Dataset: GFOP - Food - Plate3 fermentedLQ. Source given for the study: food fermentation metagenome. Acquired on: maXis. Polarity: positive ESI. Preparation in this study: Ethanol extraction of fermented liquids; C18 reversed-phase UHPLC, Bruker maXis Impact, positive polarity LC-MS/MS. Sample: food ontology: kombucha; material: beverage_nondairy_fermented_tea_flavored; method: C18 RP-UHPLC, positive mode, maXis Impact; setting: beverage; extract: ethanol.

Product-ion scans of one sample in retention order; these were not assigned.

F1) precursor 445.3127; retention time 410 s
189.0041 (5)
445.3127 (100)

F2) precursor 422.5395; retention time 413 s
112.9912 (14)
131.0016 (88)
149.0119 (100)
167.0221 (39)
289.9420 (12)
351.9535 (17)
377.0164 (12)

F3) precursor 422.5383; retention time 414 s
98.9739 (14)
112.9941 (21)
119.0017 (14)
131.0017 (100)
134.9867 (13)
149.0114 (100)
167.0236 (40)
247.9280 (13)
331.9514 (25)
365.1042 (21)

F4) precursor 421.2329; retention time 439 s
131.0001 (14)
146.9812 (35)
149.0109 (16)
167.0216 (7)
203.0432 (7)
221.0552 (22)
321.1430 (49)
322.1466 (9)
419.1835 (67)
421.2346 (100)

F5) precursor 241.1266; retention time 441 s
94.0423 (6)
112.9898 (5)
115.0205 (5)
122.0374 (12)
124.0252 (5)
131.0000 (23)
137.0599 (100)
138.0622 (17)
149.0112 (27)
167.0202 (12)

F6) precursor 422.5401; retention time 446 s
98.9758 (20)
131.0009 (75)
149.0119 (100)
167.0215 (68)
365.1054 (17)
415.9830 (16)

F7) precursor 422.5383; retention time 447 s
131.0013 (100)
149.0107 (62)
167.0226 (50)
203.0520 (13)
331.9540 (14)
365.1037 (12)
377.0200 (15)

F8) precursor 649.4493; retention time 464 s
337.1045 (24)
338.1097 (4)
649.4507 (100)

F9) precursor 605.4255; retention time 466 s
365.1119 (2)
605.4247 (100)

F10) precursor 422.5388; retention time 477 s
98.9764 (32)
116.9856 (25)
131.0020 (96)
149.0095 (100)
167.0239 (40)
203.0474 (37)
365.1019 (51)
393.9648 (26)
413.9716 (33)

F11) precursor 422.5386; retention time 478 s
131.0000 (80)
149.0115 (100)
167.0219 (49)
185.0370 (17)
203.0506 (18)
365.1039 (30)
377.0079 (15)
415.9750 (20)

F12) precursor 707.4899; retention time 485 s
184.0718 (5)
365.1066 (13)
652.4634 (2)
707.4935 (100)

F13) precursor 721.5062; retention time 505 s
133.0882 (2)
184.0716 (4)
721.5098 (100)

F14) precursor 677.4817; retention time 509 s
184.0734 (100)
185.0776 (6)
337.1027 (5)
365.1356 (11)
677.4807 (12)

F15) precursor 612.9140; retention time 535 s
365.1040 (7)
612.9158 (100)

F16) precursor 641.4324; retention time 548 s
175.1337 (5)
337.1030 (6)
639.3935 (5)
641.4360 (100)

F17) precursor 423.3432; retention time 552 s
184.0728 (6)
203.0546 (6)
242.2816 (4)
365.1056 (11)
423.3442 (100)

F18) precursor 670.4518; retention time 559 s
447.2980 (4)
622.0244 (10)
670.4563 (100)

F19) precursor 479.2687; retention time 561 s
203.0433 (5)
479.2690 (100)

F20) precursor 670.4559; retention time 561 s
505.3272 (4)
622.0223 (5)
623.0273 (5)
670.4529 (100)

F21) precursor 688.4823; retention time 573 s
117.0918 (10)
184.0730 (100)
239.2375 (7)
337.2765 (18)
365.1032 (8)
389.2533 (10)
447.2898 (18)
549.4883 (89)
550.4941 (30)
563.3768 (11)

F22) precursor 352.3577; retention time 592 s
82.0663 (3)
83.0729 (8)
100.0763 (29)
124.9983 (4)
184.0735 (11)
264.2683 (6)
265.2714 (3)
310.3468 (3)
352.3570 (100)

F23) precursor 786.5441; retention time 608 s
184.0734 (100)
185.0770 (8)
365.1109 (5)
783.5792 (5)
786.5390 (59)

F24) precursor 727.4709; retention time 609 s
87.0462 (6)
146.9773 (6)
184.0742 (33)
251.2338 (6)
337.2755 (13)
361.2713 (8)
589.5181 (96)
590.5184 (30)
668.4949 (7)
727.4717 (100)

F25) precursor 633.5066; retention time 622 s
355.2830 (10)
377.2706 (5)
383.3158 (9)
405.2980 (5)
411.3533 (4)
439.3760 (3)
495.4451 (10)
496.4437 (4)
517.4267 (6)
633.5079 (100)

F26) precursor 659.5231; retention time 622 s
313.2740 (6)
355.2872 (11)
383.3187 (7)
437.3564 (5)
465.3982 (7)
466.3901 (5)
493.4208 (10)
659.5237 (100)

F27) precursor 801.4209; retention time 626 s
184.0738 (30)
195.0862 (17)
383.3137 (4)
495.4416 (6)
620.6348 (6)
633.5078 (100)
634.5072 (38)
635.5161 (9)
659.5262 (6)

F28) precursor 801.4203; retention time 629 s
184.0729 (30)
195.0868 (11)
411.3454 (6)
495.4432 (5)
633.5086 (100)
634.5070 (51)
635.5092 (8)
659.5224 (6)

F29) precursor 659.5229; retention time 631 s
313.2769 (4)
355.2860 (11)
356.2829 (3)
377.2671 (7)
383.3190 (7)
437.3644 (9)
459.3477 (4)
521.4597 (9)
543.4324 (3)
659.5210 (100)

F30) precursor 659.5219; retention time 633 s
355.2873 (5)
377.2627 (5)
381.3021 (3)
411.3432 (3)
437.3605 (5)
459.3440 (5)
521.4587 (7)
522.4575 (3)
543.4443 (3)
659.5220 (100)

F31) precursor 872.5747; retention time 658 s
200.1144 (3)
319.2158 (3)
417.2471 (4)
475.2840 (3)
533.3257 (3)
649.4225 (4)
707.4642 (4)
870.0967 (3)
870.5923 (4)
872.5768 (100)

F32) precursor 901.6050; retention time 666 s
87.0457 (4)
203.1259 (4)
417.2408 (3)
475.2868 (4)
533.3334 (5)
591.3757 (3)
649.4119 (5)
707.4553 (5)
765.5008 (4)
901.5962 (100)

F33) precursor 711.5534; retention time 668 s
184.0733 (9)
263.2390 (3)
407.3174 (7)
409.3308 (9)
429.2945 (6)
431.3112 (4)
601.5261 (3)
602.5095 (4)
623.5085 (4)
711.5542 (100)

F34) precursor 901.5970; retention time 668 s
87.0446 (3)
200.1215 (4)
417.2437 (5)
475.2852 (4)
533.3281 (3)
649.4165 (7)
707.4581 (4)
881.5657 (4)
899.6364 (4)
901.5966 (100)

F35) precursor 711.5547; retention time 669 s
184.0755 (7)
407.3167 (13)
408.3195 (5)
409.3352 (10)
410.3256 (4)
429.2994 (5)
431.3136 (5)
601.5313 (7)
623.5034 (7)
711.5522 (100)

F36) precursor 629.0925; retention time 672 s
355.2823 (5)
380.2439 (5)
389.2508 (6)
438.2874 (4)
467.3166 (7)
629.0924 (100)

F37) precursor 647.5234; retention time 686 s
337.1044 (56)
369.2965 (14)
380.2467 (11)
405.2957 (7)
453.3921 (7)
505.3422 (11)
645.5484 (23)
647.5209 (100)

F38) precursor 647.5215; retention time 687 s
337.1032 (42)
338.1041 (6)
369.3005 (10)
383.3179 (7)
537.4902 (9)
621.4050 (4)
632.0867 (5)
632.4240 (9)
645.5439 (16)
647.5233 (100)

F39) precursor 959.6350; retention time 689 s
337.1061 (4)
533.3319 (6)
534.3231 (3)
707.4562 (8)
765.4933 (4)
823.5221 (3)
939.6122 (4)
957.1543 (4)
957.6621 (6)
959.6387 (100)

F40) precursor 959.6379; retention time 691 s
117.0905 (3)
157.1214 (4)
258.1612 (4)
475.2822 (8)
533.3243 (4)
649.4019 (5)
707.4583 (6)
766.4938 (3)
957.6422 (4)
959.6378 (100)

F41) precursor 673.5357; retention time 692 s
365.1381 (7)
369.2983 (13)
409.3268 (8)
563.4968 (9)
564.5094 (7)
673.5396 (100)

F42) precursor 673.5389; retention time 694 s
337.0954 (5)
365.1116 (7)
365.1345 (9)
369.3007 (9)
370.3055 (5)
391.2791 (6)
564.5113 (6)
670.4364 (6)
673.5392 (100)

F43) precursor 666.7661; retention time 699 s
365.1028 (21)
369.3016 (5)
452.2671 (6)
533.3292 (6)
539.3521 (9)
651.7700 (18)
652.0966 (8)
666.7690 (100)

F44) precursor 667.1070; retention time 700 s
365.1009 (10)
452.2761 (6)
481.3031 (6)
649.4128 (6)
651.7693 (6)
652.0983 (8)
665.4557 (5)
667.1060 (100)

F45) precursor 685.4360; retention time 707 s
683.4415 (3)
685.4360 (100)

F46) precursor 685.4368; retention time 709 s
609.4000 (1)
685.4357 (100)

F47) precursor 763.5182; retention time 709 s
101.0704 (100)
102.0732 (9)
365.1019 (5)
699.5618 (4)
760.6099 (15)
761.6272 (29)

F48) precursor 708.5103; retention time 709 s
184.0740 (16)
439.2032 (10)
495.2643 (66)
496.2685 (21)
551.3290 (91)
552.3331 (31)
607.3900 (100)
608.3952 (35)
663.4523 (74)
664.4598 (38)

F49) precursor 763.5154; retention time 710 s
101.0714 (100)
102.0757 (7)
321.2429 (6)
365.1082 (8)
699.5666 (12)
700.5503 (5)
760.6169 (15)
761.6279 (39)
763.5125 (4)

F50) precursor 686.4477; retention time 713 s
365.1045 (3)
423.2666 (6)
475.2904 (6)
510.3320 (4)
533.3196 (4)
670.7949 (5)
671.1207 (9)
671.4460 (8)
683.4357 (5)
686.4487 (100)

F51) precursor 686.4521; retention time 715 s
87.0443 (3)
200.1211 (3)
365.1068 (5)
475.2893 (4)
481.3052 (4)
649.4120 (3)
671.1199 (4)
671.4591 (5)
683.4239 (4)
686.4493 (100)

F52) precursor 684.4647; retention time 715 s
365.1028 (63)
417.2455 (71)
475.2899 (100)
481.3074 (46)
533.3310 (62)
591.3925 (48)
649.4174 (54)
670.7780 (63)
671.1106 (82)
671.4437 (91)

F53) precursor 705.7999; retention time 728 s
184.0743 (17)
365.1062 (24)
365.1373 (24)
423.7693 (7)
510.3244 (7)
591.3723 (6)
690.1215 (6)
690.4667 (10)
703.5452 (11)
705.7999 (100)

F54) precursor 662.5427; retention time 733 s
155.1452 (7)
383.3177 (12)
411.3561 (10)
433.3289 (9)
439.3801 (9)
440.3851 (6)
467.4092 (21)
468.4147 (6)
489.3990 (6)
662.5414 (100)

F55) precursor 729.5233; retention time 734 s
184.0760 (4)
411.3484 (5)
439.3795 (5)
489.3929 (7)
661.5377 (100)
662.4728 (7)
662.5388 (56)
663.5439 (11)
727.4677 (10)

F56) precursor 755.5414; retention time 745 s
90.9774 (5)
383.3169 (8)
437.3575 (5)
549.4891 (6)
687.5547 (100)
688.5564 (64)
689.5637 (15)

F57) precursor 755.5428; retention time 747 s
383.3126 (4)
437.3695 (4)
459.3381 (5)
572.4788 (4)
687.5536 (100)
688.5540 (63)
689.5610 (16)

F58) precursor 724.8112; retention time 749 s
661.5361 (28)
662.5328 (6)
724.8086 (100)

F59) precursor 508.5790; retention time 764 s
256.2634 (17)
284.3016 (5)
508.5816 (100)

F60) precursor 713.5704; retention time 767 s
409.3351 (9)
410.3384 (3)
431.3120 (5)
433.3253 (3)
603.5345 (8)
604.5413 (3)
625.5210 (3)
711.4252 (11)
713.5686 (100)

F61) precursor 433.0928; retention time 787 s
185.0434 (18)
203.0520 (40)
204.0591 (5)
365.1064 (100)
366.1143 (10)
367.1032 (5)

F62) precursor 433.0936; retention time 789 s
90.9767 (19)
158.9644 (24)
184.8908 (7)
185.0416 (26)
203.0528 (55)
204.0517 (5)
226.9494 (8)
365.1046 (100)
366.1067 (18)
367.1097 (6)

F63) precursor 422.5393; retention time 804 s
98.9755 (21)
112.9914 (30)
131.0016 (83)
149.0121 (100)
151.0105 (19)
167.0236 (30)
206.9074 (17)
331.9562 (16)
351.9590 (13)
413.9742 (15)

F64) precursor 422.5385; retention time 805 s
112.9894 (15)
131.0019 (100)
149.0121 (90)
167.0232 (56)
291.9396 (11)
393.9718 (19)
413.9722 (12)
415.9721 (14)

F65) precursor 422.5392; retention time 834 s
131.0014 (100)
149.0115 (51)
167.0220 (46)
307.4857 (17)
376.5204 (27)

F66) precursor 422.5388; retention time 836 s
131.0012 (100)
149.0114 (58)
167.0188 (23)
297.4915 (27)
307.4901 (22)

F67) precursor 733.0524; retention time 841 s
131.0035 (10)
149.0114 (27)
167.0218 (20)
377.0175 (42)
602.0299 (13)
621.9438 (12)
622.0280 (100)
623.0329 (20)
644.0119 (60)
645.0105 (12)
